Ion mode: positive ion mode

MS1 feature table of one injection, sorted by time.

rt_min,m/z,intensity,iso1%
0.10,182.969,3.2e1,-
0.18,145.935,4.3e1,-
0.28,142.963,3.1e1,-
0.33,186.955,3.5e1,-
0.37,143.959,3.9e1,-
0.39,118.945,4.1e1,-
0.42,117.938,4.8e1,-
0.51,135.949,3.3e1,-
0.52,143.962,4.1e1,-
0.63,135.947,3.3e1,-
0.65,186.959,3.9e1,-
0.70,156.017,3.5e1,-
0.71,384.922,7.9e1,-
0.71,100.025,7.6e1,-
0.71,149.955,6.0e1,-
0.71,641.867,5.4e1,-
0.71,328.897,4.7e1,-
0.71,412.917,4.5e1,-
0.71,398.894,4.4e1,-
0.71,116.987,3.6e1,-
0.71,238.886,3.1e1,-
0.71,313.912,3.1e1,-
0.71,231.917,3.0e1,-
0.72,114.990,1.5e2,-
0.72,225.988,1.4e2,-
0.72,224.991,1.1e2,-
0.72,214.915,1.1e2,-
0.72,312.919,9.3e1,-
0.72,255.941,9.3e1,-
0.72,263.933,9.2e1,-
0.72,202.973,8.7e1,-
0.72,183.966,6.8e1,-
0.72,640.871,6.6e1,-
0.72,639.874,6.3e1,-
0.72,265.934,5.7e1,-
0.72,133.000,5.0e1,-
0.72,129.023,5.0e1,-
0.72,151.954,3.9e1,-
0.72,110.268,3.3e1,-
0.72,672.818,3.0e1,-
0.73,201.978,7.8e1,-
0.73,184.963,7.1e1,-
0.73,410.920,6.3e1,-
0.73,105.005,5.7e1,-
0.73,239.966,5.2e1,-
0.73,230.891,4.0e1,-
0.73,386.909,3.2e1,-
0.74,123.044,5.4e1,-
0.74,130.017,3.7e1,-
0.74,540.878,3.6e1,-
0.74,300.894,3.1e1,-
0.78,526.747,1.5e2,-
0.78,1300.356,1.5e2,-
0.78,1302.350,1.3e2,-
0.78,528.746,7.8e1,-
0.78,610.708,5.6e1,-
0.79,294.847,1.6e2,-
0.79,462.758,1.5e2,-
0.80,1258.359,1.2e2,-
0.80,1535.247,4.8e1,-
0.81,114.896,1.5e2,-
0.83,106.053,8.0e1,-
0.84,104.359,8.6e1,-
0.84,133.064,7.8e1,-
0.84,101.072,3.4e1,-
0.85,105.114,1.1e2,-
0.86,102.055,7.1e1,-
0.86,714.105,3.3e1,-
0.88,325.113,3.8e1,-
0.89,263.086,1.2e2,-
0.90,353.082,1.6e2,-
0.90,405.004,4.9e1,-
0.90,379.056,3.3e1,-
0.92,859.102,1.3e2,-
0.93,176.111,5.6e1,-
0.93,109.028,4.9e1,-
0.93,235.097,3.3e1,-
0.94,289.089,1.5e2,-
0.94,738.133,1.4e2,-
0.94,360.147,1.4e2,-
0.94,945.242,1.4e2,-
0.94,1125.304,1.4e2,-
0.94,263.089,1.1e2,-
0.94,361.138,1.1e2,-
0.94,523.181,9.9e1,-
0.94,586.195,8.0e1,-
0.94,836.112,8.0e1,-
0.94,576.085,6.8e1,-
0.94,1081.261,5.4e1,-
0.94,106.051,5.1e1,-
0.94,449.158,4.7e1,-
0.94,115.042,4.7e1,-
0.94,306.045,3.8e1,-
0.94,777.102,3.1e1,-
0.95,365.095,1.3e2,-
0.95,141.020,1.0e2,-
0.95,182.033,7.6e1,-
0.95,225.017,6.1e1,-
0.95,370.074,5.8e1,-
0.95,272.111,5.4e1,-
